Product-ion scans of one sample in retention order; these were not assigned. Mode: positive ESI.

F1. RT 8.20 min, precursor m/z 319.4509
- (187.0632 : 5.66)
- (205.0002 : 5.01)
- (217.0524 : 7.47)
- (230.9937 : 29.52)
- (231.9818 : 7.37)
- (249.0024 : 7.85)
- (255.1219 : 3.38)
- (257.1357 : 12.17)
- (265.0342 : 6.98)
- (267.0206 : 15.71)
- (283.0936 : 77.73)
- (284.1016 : 23.57)
- (301.0786 : 100.00)
- (302.0803 : 13.11)

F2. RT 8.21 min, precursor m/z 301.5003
- (187.0277 : 4.90)
- (188.9965 : 2.19)
- (214.9931 : 3.55)
- (217.0645 : 11.89)
- (218.0395 : 2.75)
- (229.0958 : 3.77)
- (241.0622 : 2.39)
- (255.1278 : 6.40)
- (257.1566 : 4.03)
- (265.0615 : 11.34)
- (266.1166 : 4.22)
- (283.0751 : 100.00)
- (284.0964 : 25.00)

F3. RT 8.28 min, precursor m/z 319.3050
- (187.0550 : 4.61)
- (205.0205 : 6.20)
- (217.0840 : 6.85)
- (231.0276 : 29.96)
- (231.9837 : 4.45)
- (249.0460 : 13.89)
- (255.1295 : 8.26)
- (257.0823 : 11.11)
- (265.0568 : 8.72)
- (267.0243 : 14.94)
- (283.0707 : 88.77)
- (284.0915 : 18.53)
- (301.0947 : 100.00)
- (302.1139 : 15.44)

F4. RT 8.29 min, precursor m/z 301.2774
- (187.0678 : 4.90)
- (189.0278 : 2.49)
- (214.9946 : 4.71)
- (217.0366 : 11.26)
- (227.0712 : 4.08)
- (229.0731 : 2.26)
- (230.9912 : 2.44)
- (241.0398 : 3.21)
- (255.0781 : 5.72)
- (257.1295 : 3.99)
- (265.0840 : 14.77)
- (283.0796 : 100.00)
- (284.1174 : 18.41)

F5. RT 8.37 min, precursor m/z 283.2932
- (162.9981 : 6.28)
- (189.0342 : 13.59)
- (191.0331 : 9.03)
- (199.0689 : 5.67)
- (203.0724 : 5.20)
- (213.0166 : 16.63)
- (214.0225 : 8.52)
- (215.0611 : 9.48)
- (225.0163 : 9.39)
- (227.0289 : 11.88)
- (241.0274 : 41.26)
- (255.0669 : 33.62)
- (265.0669 : 100.00)
- (266.0547 : 14.00)

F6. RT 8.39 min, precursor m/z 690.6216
- (372.0799 : 8.09)
- (373.0169 : 20.09)
- (374.0541 : 6.88)
- (602.1191 : 7.76)
- (628.0897 : 4.24)
- (648.0668 : 4.46)
- (654.1009 : 29.05)
- (655.1201 : 15.88)
- (656.1696 : 5.81)
- (659.1642 : 4.71)
- (670.1240 : 4.26)
- (672.1454 : 100.00)
- (673.1051 : 37.33)
- (674.1004 : 15.14)

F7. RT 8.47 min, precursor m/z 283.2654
- (123.0091 : 5.76)
- (163.0511 : 5.99)
- (177.0383 : 8.86)
- (189.0537 : 5.67)
- (191.0317 : 5.33)
- (199.0369 : 5.32)
- (213.0765 : 18.54)
- (215.0050 : 7.31)
- (227.0643 : 10.86)
- (239.1053 : 7.20)
- (241.0653 : 35.21)
- (255.1142 : 25.27)
- (265.0626 : 100.00)
- (266.0875 : 8.46)

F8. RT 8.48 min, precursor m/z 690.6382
- (353.9754 : 7.21)
- (372.0464 : 12.43)
- (373.0440 : 43.48)
- (374.0283 : 12.61)
- (375.0344 : 8.29)
- (535.0927 : 6.65)
- (602.0986 : 8.62)
- (622.0714 : 7.10)
- (654.0853 : 28.66)
- (655.1103 : 15.64)
- (656.1718 : 15.00)
- (672.1146 : 100.00)
- (673.1136 : 34.79)
- (674.1360 : 37.38)

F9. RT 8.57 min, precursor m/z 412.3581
- (283.0859 : 10.74)
- (285.1602 : 10.21)
- (286.1229 : 9.86)
- (287.1055 : 16.24)
- (331.0376 : 11.52)
- (343.2526 : 9.92)
- (353.2313 : 11.46)
- (371.0442 : 7.83)
- (377.2323 : 32.81)
- (382.2281 : 17.75)
- (383.1545 : 13.29)
- (394.0959 : 16.16)
- (395.2498 : 100.00)
- (396.2090 : 12.84)

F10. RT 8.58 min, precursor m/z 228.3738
- (170.0526 : 42.55)
- (185.0531 : 100.00)
- (208.0496 : 9.48)
- (208.9974 : 32.45)
- (209.1436 : 14.33)

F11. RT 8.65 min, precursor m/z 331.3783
- (187.1278 : 6.83)
- (189.1066 : 10.50)
- (191.1213 : 14.50)
- (221.1011 : 8.81)
- (223.1572 : 4.85)
- (239.1254 : 3.49)
- (253.1255 : 6.58)
- (267.2064 : 5.34)
- (275.1608 : 3.21)
- (277.1435 : 6.30)
- (295.1405 : 53.76)
- (296.1594 : 10.78)
- (313.1620 : 100.00)
- (314.1864 : 29.69)

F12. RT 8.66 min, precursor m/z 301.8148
- (187.0337 : 6.41)
- (215.0234 : 3.23)
- (217.0346 : 13.29)
- (231.0077 : 2.43)
- (241.0017 : 2.54)
- (255.0464 : 4.54)
- (257.1164 : 2.74)
- (265.0571 : 10.46)
- (266.1760 : 2.02)
- (283.0875 : 100.00)
- (284.0928 : 14.26)

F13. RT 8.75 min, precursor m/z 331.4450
- (133.0948 : 3.56)
- (189.1442 : 8.69)
- (191.1592 : 9.56)
- (203.0566 : 2.78)
- (221.0651 : 5.08)
- (223.1166 : 7.24)
- (253.1136 : 5.64)
- (257.0618 : 2.86)
- (267.1520 : 3.22)
- (277.1255 : 9.64)
- (295.1497 : 40.70)
- (296.1318 : 6.26)
- (313.1702 : 100.00)
- (314.1666 : 12.92)

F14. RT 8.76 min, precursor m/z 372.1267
- (144.0098 : 7.39)
- (163.0293 : 5.76)
- (188.0142 : 11.11)
- (225.1696 : 6.26)
- (286.1131 : 6.86)
- (310.1487 : 13.20)
- (311.2360 : 9.42)
- (336.0989 : 6.07)
- (342.1681 : 6.79)
- (344.1547 : 42.11)
- (345.2200 : 9.35)
- (353.1631 : 22.77)
- (354.1573 : 100.00)
- (355.1695 : 13.57)

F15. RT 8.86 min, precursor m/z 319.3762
- (203.0666 : 5.19)
- (204.9340 : 4.79)
- (217.0335 : 8.53)
- (231.0096 : 30.74)
- (232.0276 : 6.35)
- (249.0151 : 7.99)
- (255.0620 : 5.99)
- (257.1173 : 7.68)
- (265.1169 : 5.86)
- (267.0305 : 19.29)
- (283.0858 : 86.82)
- (284.0791 : 21.57)
- (301.0898 : 100.00)
- (302.0902 : 21.68)

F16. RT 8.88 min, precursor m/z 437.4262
- (231.1787 : 5.14)
- (303.0718 : 100.00)
- (303.9538 : 8.31)
- (304.1403 : 6.07)
- (371.9949 : 8.71)
- (373.9323 : 8.70)
- (377.1447 : 4.36)
- (390.0933 : 5.34)
- (401.1891 : 5.50)
- (407.1017 : 4.84)
- (417.9905 : 16.87)
- (419.0804 : 6.85)
- (426.5218 : 5.27)
- (435.8905 : 4.26)

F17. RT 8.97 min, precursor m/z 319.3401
- (187.0707 : 4.14)
- (203.0456 : 3.41)
- (205.0264 : 6.18)
- (217.0453 : 9.00)
- (231.0064 : 32.23)
- (232.0275 : 5.28)
- (249.0606 : 9.34)
- (257.0957 : 9.67)
- (265.1391 : 11.98)
- (267.0486 : 19.53)
- (283.0999 : 89.70)
- (284.1149 : 14.72)
- (301.0897 : 100.00)
- (302.0747 : 19.79)

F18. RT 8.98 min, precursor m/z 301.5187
- (187.0997 : 5.05)
- (215.0584 : 3.06)
- (217.0370 : 12.47)
- (227.0510 : 3.67)
- (241.0767 : 2.59)
- (255.0595 : 5.21)
- (257.1530 : 3.46)
- (265.0569 : 14.39)
- (283.0608 : 100.00)
- (284.1013 : 13.43)

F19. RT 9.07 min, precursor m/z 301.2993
- (187.0140 : 3.96)
- (188.9813 : 2.41)
- (215.0254 : 3.43)
- (217.0420 : 16.02)
- (227.0126 : 4.27)
- (231.0949 : 3.81)
- (241.0146 : 3.70)
- (245.0369 : 2.26)
- (255.0414 : 6.44)
- (265.0354 : 13.27)
- (266.0309 : 2.35)
- (283.0693 : 100.00)
- (284.0840 : 11.68)

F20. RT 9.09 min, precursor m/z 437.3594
- (173.0475 : 4.81)
- (212.1122 : 3.92)
- (303.0282 : 100.00)
- (304.0768 : 24.83)
- (341.1698 : 4.59)
- (365.9330 : 3.85)
- (372.0367 : 8.02)
- (374.1837 : 5.26)
- (375.2469 : 4.49)
- (377.1142 : 4.47)
- (418.0151 : 11.65)
- (419.0873 : 13.88)
- (420.0821 : 4.56)
- (421.2122 : 4.73)

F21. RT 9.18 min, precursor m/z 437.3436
- (223.0847 : 3.65)
- (231.0996 : 4.59)
- (303.0549 : 100.00)
- (304.0236 : 12.71)
- (305.0425 : 4.01)
- (327.2428 : 3.41)
- (345.2368 : 7.06)
- (372.0341 : 5.55)
- (374.0294 : 6.15)
- (377.1161 : 3.84)
- (417.2353 : 3.74)
- (418.0393 : 13.45)
- (420.2247 : 4.27)
- (427.0143 : 6.34)

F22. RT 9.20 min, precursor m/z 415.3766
- (119.0445 : 100.00)
- (120.1598 : 5.02)
- (127.0141 : 9.08)
- (133.0076 : 16.02)
- (150.9863 : 4.17)
- (247.0462 : 3.88)
- (277.0474 : 6.26)
- (279.0776 : 6.45)
- (295.0732 : 21.04)
- (378.2332 : 3.73)
- (395.1224 : 5.75)
- (396.1547 : 5.22)
- (397.1656 : 18.54)
- (399.2437 : 4.05)

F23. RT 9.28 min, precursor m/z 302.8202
- (189.0403 : 19.24)
- (203.0585 : 15.12)
- (215.0634 : 14.42)
- (217.0412 : 24.08)
- (229.0653 : 17.44)
- (233.0412 : 25.49)
- (243.0848 : 10.36)
- (247.0201 : 9.89)
- (257.0535 : 17.35)
- (259.1350 : 37.30)
- (267.0525 : 19.45)
- (283.0988 : 100.00)
- (284.0849 : 20.31)
- (285.0848 : 66.46)

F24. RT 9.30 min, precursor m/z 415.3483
- (117.0183 : 7.26)
- (119.0463 : 100.00)
- (127.0387 : 8.57)
- (133.0851 : 20.19)
- (271.1242 : 10.04)
- (277.0623 : 15.08)
- (279.0883 : 15.66)
- (295.0772 : 40.33)
- (353.1996 : 9.28)
- (382.1627 : 7.57)
- (395.2320 : 17.53)
- (396.2652 : 10.46)
- (397.0915 : 21.26)
- (398.1174 : 8.93)

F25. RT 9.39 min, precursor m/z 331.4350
- (147.0644 : 3.54)
- (149.1506 : 2.89)
- (161.1074 : 5.53)
- (187.1645 : 5.63)
- (189.1099 : 14.01)
- (191.1206 : 5.50)
- (203.1627 : 2.98)
- (221.0750 : 5.52)
- (253.1893 : 6.53)
- (277.1973 : 7.11)
- (295.1647 : 59.23)
- (296.1636 : 13.64)
- (313.1550 : 100.00)
- (314.1668 : 18.19)

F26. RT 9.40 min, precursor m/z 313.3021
- (161.0502 : 8.35)
- (187.0910 : 6.24)
- (189.1361 : 11.26)
- (199.0920 : 5.66)
- (225.1286 : 7.59)
- (235.0972 : 6.17)
- (239.1408 : 6.00)
- (253.1543 : 11.68)
- (267.1603 : 17.87)
- (270.0614 : 6.71)
- (271.1523 : 5.84)
- (277.1769 : 15.03)
- (295.1494 : 100.00)
- (296.1421 : 12.22)

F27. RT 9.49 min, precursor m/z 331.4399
- (187.2022 : 3.37)
- (189.1504 : 12.76)
- (191.1331 : 8.69)
- (203.1895 : 4.23)
- (221.0692 : 5.19)
- (223.0997 : 4.37)
- (253.1135 : 3.92)
- (257.1163 : 3.34)
- (275.1559 : 3.11)
- (277.1665 : 7.12)
- (295.1430 : 52.64)
- (296.1714 : 10.94)
- (313.1523 : 100.00)
- (314.1536 : 15.19)

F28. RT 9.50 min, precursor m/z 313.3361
- (161.0635 : 7.75)
- (185.0641 : 7.09)
- (207.1146 : 6.68)
- (211.1588 : 11.25)
- (225.1300 : 9.42)
- (235.1283 : 9.58)
- (239.1274 : 9.89)
- (253.0649 : 14.05)
- (267.1243 : 19.98)
- (271.1262 : 13.56)
- (277.2041 : 20.85)
- (294.1978 : 50.88)
- (295.1611 : 100.00)
- (296.1743 : 20.67)

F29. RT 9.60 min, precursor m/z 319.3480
- (187.0193 : 3.41)
- (205.0987 : 7.18)
- (217.0825 : 8.46)
- (231.0201 : 34.69)
- (232.0464 : 3.87)
- (249.0715 : 12.24)
- (250.0564 : 2.93)
- (257.1121 : 12.29)
- (265.1077 : 6.98)
- (267.0281 : 16.24)
- (283.0912 : 70.36)
- (284.1094 : 17.47)
- (301.0630 : 100.00)
- (302.1057 : 17.49)

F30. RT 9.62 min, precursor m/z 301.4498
- (187.0338 : 6.27)
- (215.0451 : 4.68)
- (217.0128 : 12.96)
- (227.0736 : 3.43)
- (241.0598 : 4.46)
- (255.0800 : 5.53)
- (257.0955 : 2.67)
- (265.0795 : 12.95)
- (282.2680 : 4.28)
- (283.0786 : 100.00)
- (284.1136 : 10.56)

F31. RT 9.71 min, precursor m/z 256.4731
- (100.0248 : 75.93)
- (116.1144 : 20.96)
- (149.0472 : 18.14)
- (150.0845 : 82.47)
- (171.0500 : 3.85)
- (185.1469 : 65.72)
- (189.2319 : 16.54)
- (201.1063 : 100.00)
- (233.8500 : 56.10)
- (237.0672 : 67.38)
- (241.3016 : 10.27)

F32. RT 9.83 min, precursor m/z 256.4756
- (132.0449 : 37.01)
- (156.9593 : 19.64)
- (172.0843 : 19.54)
- (187.0227 : 48.58)
- (201.1040 : 23.50)
- (206.8653 : 20.03)
- (212.9774 : 34.23)
- (218.2406 : 27.34)
- (219.1060 : 100.00)
- (229.0762 : 28.22)
- (236.8905 : 21.78)
- (237.1527 : 29.44)
- (238.1314 : 25.12)
- (239.2121 : 71.78)

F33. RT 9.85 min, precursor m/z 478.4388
- (321.2909 : 3.62)
- (337.2446 : 100.00)
- (338.2825 : 21.69)
- (349.1536 : 3.28)
- (417.1654 : 3.74)
- (430.1067 : 2.32)
- (443.1912 : 2.93)
- (448.9615 : 3.15)
- (450.0858 : 3.66)
- (450.6701 : 3.82)
- (459.1721 : 7.65)
- (460.2163 : 62.26)
- (461.1998 : 15.48)
- (462.2392 : 2.38)

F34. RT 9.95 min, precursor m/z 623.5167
- (349.1076 : 100.00)
- (369.0832 : 53.71)
- (423.1698 : 72.95)
- (469.1613 : 41.60)
- (477.2013 : 49.98)
- (551.1790 : 50.15)
- (569.1537 : 57.62)
- (604.2342 : 68.99)
- (605.2217 : 66.89)
- (606.1936 : 74.76)
- (607.1821 : 46.73)
- (614.1777 : 69.58)
- (614.6210 : 59.47)
- (621.3047 : 63.38)

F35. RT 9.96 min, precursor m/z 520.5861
- (184.0426 : 27.93)
- (405.9603 : 2.58)
- (430.0539 : 2.21)
- (443.2709 : 3.67)
- (474.8672 : 2.67)
- (483.1430 : 2.40)
- (494.3629 : 2.30)
- (497.9408 : 3.47)
- (502.2784 : 100.00)
- (503.2415 : 29.98)
- (504.1457 : 2.25)
- (504.3922 : 4.40)

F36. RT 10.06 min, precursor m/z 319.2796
- (201.0712 : 5.12)
- (203.0675 : 5.56)
- (217.0646 : 9.36)
- (229.0629 : 4.20)
- (231.0018 : 29.93)
- (249.0303 : 7.01)
- (255.1178 : 4.24)
- (257.1318 : 6.98)
- (265.1091 : 8.04)
- (267.0107 : 15.03)
- (283.0876 : 84.33)
- (284.1130 : 13.22)
- (301.1028 : 100.00)
- (302.1261 : 16.91)

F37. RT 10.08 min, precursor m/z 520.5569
- (177.0638 : 6.26)
- (184.0499 : 37.18)
- (363.2201 : 7.96)
- (404.3160 : 7.62)
- (457.0850 : 6.73)
- (459.0668 : 8.20)
- (462.1165 : 6.33)
- (478.0333 : 9.72)
- (485.1354 : 10.34)
- (486.1568 : 12.62)
- (501.0920 : 26.90)
- (502.2355 : 100.00)
- (503.2572 : 62.94)
- (504.2428 : 16.43)

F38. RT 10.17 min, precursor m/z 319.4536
- (187.0569 : 3.48)
- (203.0302 : 5.94)
- (205.0156 : 4.26)
- (217.0732 : 10.07)
- (231.0389 : 33.35)
- (249.0500 : 14.98)
- (255.1232 : 4.92)
- (257.0893 : 11.96)
- (265.0925 : 8.73)
- (267.0508 : 19.95)
- (283.0684 : 83.45)
- (284.0818 : 13.78)
- (301.0961 : 100.00)
- (302.0837 : 17.27)

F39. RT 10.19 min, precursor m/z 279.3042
- (123.0237 : 6.58)
- (149.0569 : 6.81)
- (163.0738 : 5.20)
- (167.0080 : 100.00)
- (167.9838 : 6.04)
- (173.1629 : 4.50)
- (175.1099 : 4.57)
- (177.0438 : 7.40)
- (191.0916 : 6.18)
- (233.1030 : 4.07)
- (235.1174 : 17.04)
- (243.1395 : 11.32)
- (259.1686 : 5.08)
- (261.0814 : 25.90)

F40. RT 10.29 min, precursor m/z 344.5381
- (102.1366 : 56.20)
- (120.0719 : 100.00)
- (156.0220 : 5.68)
- (203.1469 : 5.45)
- (227.1466 : 5.23)
- (255.0733 : 5.07)
- (263.7418 : 7.83)
- (266.2582 : 4.97)
- (291.0847 : 6.17)
- (298.1520 : 10.22)
- (300.2721 : 51.90)
- (301.3191 : 12.08)
- (327.1365 : 19.57)
- (330.0532 : 5.62)

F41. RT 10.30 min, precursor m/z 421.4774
- (146.9289 : 30.44)
- (203.0047 : 10.93)
- (220.9773 : 9.61)
- (273.1161 : 2.61)
- (305.0553 : 2.32)
- (320.6785 : 2.07)
- (321.0671 : 100.00)
- (322.1818 : 7.48)
- (388.1672 : 8.38)
- (402.3248 : 4.30)
- (403.2105 : 4.22)

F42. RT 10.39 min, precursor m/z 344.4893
- (102.1038 : 39.43)
- (120.0652 : 95.51)
- (121.1066 : 16.02)
- (177.1020 : 18.81)
- (186.1827 : 40.26)
- (252.1779 : 28.15)
- (255.0357 : 22.72)
- (265.3243 : 15.20)
- (300.2485 : 100.00)
- (301.1115 : 18.03)
- (325.0713 : 20.30)
- (327.1466 : 29.64)
- (340.3970 : 15.48)
- (342.2957 : 20.85)

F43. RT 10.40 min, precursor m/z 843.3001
- (313.0931 : 38.31)
- (393.0476 : 6.90)
- (399.0863 : 7.06)
- (417.0762 : 11.64)
- (459.1374 : 9.30)
- (477.2698 : 7.09)
- (495.1916 : 19.02)
- (513.1310 : 48.17)
- (531.0830 : 17.96)
- (543.1277 : 9.45)
- (579.0457 : 9.23)
- (807.3992 : 14.55)
- (825.3490 : 100.00)
- (826.4022 : 6.78)

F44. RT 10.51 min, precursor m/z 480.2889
- (323.3555 : 37.67)
- (324.2903 : 10.17)
- (329.1411 : 7.46)
- (339.2461 : 100.00)
- (340.2993 : 45.73)
- (367.2072 : 7.56)
- (416.0920 : 25.44)
- (417.1919 : 8.96)
- (418.1183 : 9.94)
- (434.2760 : 9.28)
- (435.2611 : 16.06)
- (462.2432 : 20.78)
- (463.2260 : 13.48)
- (478.3045 : 37.50)

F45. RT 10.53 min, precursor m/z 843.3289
- (249.0200 : 11.02)
- (313.1197 : 38.48)
- (391.1325 : 11.50)
- (435.1549 : 11.17)
- (495.1563 : 17.22)
- (512.8849 : 14.27)
- (513.1519 : 29.61)
- (531.1794 : 16.19)
- (579.1727 : 11.29)
- (771.4187 : 11.02)
- (807.4088 : 25.10)
- (822.3513 : 11.35)
- (823.2665 : 30.08)
- (825.3373 : 100.00)

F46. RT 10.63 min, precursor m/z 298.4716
- (216.1155 : 8.56)
- (219.0623 : 11.69)
- (227.1779 : 7.84)
- (233.2405 : 15.45)
- (243.1781 : 8.76)
- (259.7196 : 10.49)
- (265.3347 : 14.16)
- (269.2068 : 12.57)
- (277.1215 : 22.06)
- (278.1489 : 100.00)
- (279.2112 : 34.33)
- (280.0349 : 12.13)
- (280.3406 : 6.81)
- (281.0359 : 10.71)

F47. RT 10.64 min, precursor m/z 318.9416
- (187.0192 : 5.33)
- (204.9248 : 3.36)
- (217.0344 : 9.25)
- (218.9758 : 4.11)
- (231.0427 : 29.15)
- (248.9738 : 18.51)
- (255.1390 : 6.96)
- (257.1074 : 7.64)
- (265.0979 : 16.05)
- (267.0339 : 16.22)
- (283.0560 : 80.76)
- (284.1223 : 10.77)
- (301.1053 : 100.00)
- (302.1411 : 4.58)

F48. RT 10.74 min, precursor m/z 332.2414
- (187.1000 : 4.44)
- (189.1344 : 11.14)
- (191.1877 : 6.42)
- (201.1978 : 5.28)
- (203.1003 : 4.46)
- (221.0770 : 5.38)
- (223.1109 : 5.41)
- (240.2225 : 70.31)
- (241.2646 : 8.17)
- (253.1318 : 5.00)
- (295.1473 : 47.68)
- (296.1412 : 11.44)
- (313.1615 : 100.00)
- (314.1982 : 20.32)

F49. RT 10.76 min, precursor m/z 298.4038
- (143.0529 : 14.22)
- (150.9906 : 15.78)
- (154.0219 : 12.44)
- (175.0626 : 10.13)
- (192.0217 : 10.23)
- (199.0463 : 17.14)
- (225.8976 : 9.75)
- (237.0518 : 11.63)
- (239.2200 : 15.34)
- (268.1312 : 7.73)
- (278.1412 : 41.04)
- (279.1502 : 100.00)
- (279.9355 : 7.51)
- (283.8656 : 10.82)

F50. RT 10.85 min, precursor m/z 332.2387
- (187.1039 : 3.41)
- (189.1354 : 7.03)
- (191.1400 : 10.64)
- (221.0726 : 3.43)
- (240.2612 : 43.80)
- (253.0729 : 4.23)
- (267.1819 : 3.30)
- (277.1786 : 4.71)
- (278.1847 : 2.95)
- (295.1148 : 42.53)
- (296.2069 : 14.33)
- (312.3187 : 4.08)
- (313.1595 : 100.00)
- (314.1552 : 12.71)

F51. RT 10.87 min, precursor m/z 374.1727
- (144.0701 : 3.34)
- (170.0621 : 4.37)
- (175.1159 : 19.32)
- (177.1631 : 2.51)
- (200.0223 : 4.64)
- (201.0568 : 2.53)
- (205.1759 : 4.32)
- (213.1793 : 2.69)
- (344.1768 : 4.05)
- (346.2045 : 26.05)
- (347.1364 : 5.48)
- (354.2068 : 2.47)
- (356.1733 : 100.00)
- (357.2052 : 22.94)

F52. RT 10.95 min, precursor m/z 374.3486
- (144.0193 : 3.11)
- (156.0196 : 2.55)
- (170.0569 : 6.88)
- (175.1422 : 18.70)
- (177.1336 : 4.38)
- (184.1073 : 3.87)
- (200.0738 : 7.44)
- (205.1945 : 3.64)
- (213.1302 : 2.26)
- (231.1149 : 2.14)
- (346.1987 : 32.01)
- (347.1757 : 6.65)
- (356.1803 : 100.00)
- (357.1552 : 23.12)

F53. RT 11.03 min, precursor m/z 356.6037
- (144.0768 : 20.57)
- (145.0902 : 13.07)
- (184.1083 : 25.22)
- (213.1022 : 52.00)
- (253.1691 : 13.13)
- (288.1641 : 19.86)
- (300.0768 : 27.00)
- (302.1359 : 100.00)
- (303.1100 : 41.02)
- (314.1107 : 64.01)
- (315.1711 : 19.74)
- (326.1202 : 23.12)
- (327.0644 : 12.59)
- (338.2445 : 16.61)

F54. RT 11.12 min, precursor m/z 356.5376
- (144.0553 : 18.77)
- (170.0558 : 13.81)
- (184.1136 : 31.32)
- (213.1460 : 40.23)
- (227.0739 : 15.03)
- (281.2356 : 14.51)
- (286.0890 : 13.77)
- (288.1757 : 19.15)
- (300.1284 : 27.08)
- (302.1310 : 100.00)
- (303.0827 : 21.56)
- (314.1456 : 69.24)
- (326.1865 : 36.01)
- (338.1357 : 23.73)

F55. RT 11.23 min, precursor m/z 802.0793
- (398.1330 : 6.22)
- (400.1005 : 9.95)
- (428.1238 : 8.42)
- (430.1140 : 30.32)
- (637.1234 : 6.56)
- (638.1270 : 8.07)
- (715.2682 : 6.19)
- (741.3401 : 22.96)
- (742.3331 : 11.44)
- (769.3952 : 6.20)
- (770.3622 : 100.00)
- (771.2700 : 80.47)
- (772.2740 : 31.88)
- (773.2728 : 26.44)

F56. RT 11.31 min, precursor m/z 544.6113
- (155.1260 : 3.71)
- (159.0306 : 4.05)
- (173.0843 : 6.21)
- (175.0840 : 21.58)
- (199.1084 : 3.58)
- (269.1375 : 5.16)
- (375.1601 : 3.94)
- (377.3051 : 100.00)
- (378.3105 : 41.14)
- (379.3130 : 5.10)
- (393.2716 : 25.76)
- (394.2927 : 7.73)
- (411.2847 : 25.81)
- (516.2040 : 5.00)

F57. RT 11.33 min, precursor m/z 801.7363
- (428.0801 : 5.33)
- (430.0956 : 9.25)
- (637.1360 : 11.91)
- (638.1838 : 12.14)
- (715.2687 : 4.70)
- (740.3120 : 4.51)
- (741.2951 : 14.51)
- (742.2814 : 8.45)
- (754.2429 : 4.33)
- (769.3687 : 6.06)
- (770.3201 : 100.00)
- (771.2771 : 71.00)
- (772.3360 : 18.46)
- (773.3331 : 9.53)

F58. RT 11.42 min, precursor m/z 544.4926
- (175.0602 : 8.84)
- (195.0931 : 6.38)
- (251.2106 : 7.21)
- (269.1807 : 9.63)
- (377.2901 : 100.00)
- (378.2549 : 29.15)
- (393.2824 : 26.61)
- (394.2729 : 4.52)
- (397.1291 : 3.90)
- (411.2658 : 20.62)
- (412.3398 : 4.29)
- (516.1858 : 13.77)
- (525.2836 : 4.45)
- (527.3390 : 6.30)

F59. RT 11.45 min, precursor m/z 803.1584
- (400.0859 : 9.48)
- (427.1071 : 9.17)
- (428.1214 : 10.75)
- (430.1207 : 43.63)
- (431.1162 : 12.00)
- (637.1191 : 20.31)
- (638.1194 : 30.13)
- (639.1345 : 23.65)
- (741.3531 : 16.74)
- (742.2890 : 13.51)
- (770.3233 : 30.00)
- (771.2949 : 100.00)
- (772.2918 : 36.52)
- (773.2961 : 44.12)

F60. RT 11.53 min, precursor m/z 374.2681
- (166.0988 : 8.89)
- (170.0703 : 6.49)
- (175.1362 : 16.22)
- (177.0980 : 6.74)
- (200.0652 : 10.66)
- (326.1943 : 10.74)
- (344.1682 : 41.28)
- (345.1749 : 7.32)
- (346.2025 : 36.74)
- (347.2104 : 6.35)
- (354.1732 : 24.44)
- (355.1924 : 7.40)
- (356.1689 : 100.00)
- (357.1559 : 29.47)

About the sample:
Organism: Fungi
Acquired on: amaZon X
Preparation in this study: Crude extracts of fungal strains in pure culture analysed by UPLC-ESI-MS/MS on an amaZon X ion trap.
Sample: material: crude extract of pure fungal culture; method: UPLC-ESI-MS/MS, amaZon X; setting: root endosphere isolate
Title: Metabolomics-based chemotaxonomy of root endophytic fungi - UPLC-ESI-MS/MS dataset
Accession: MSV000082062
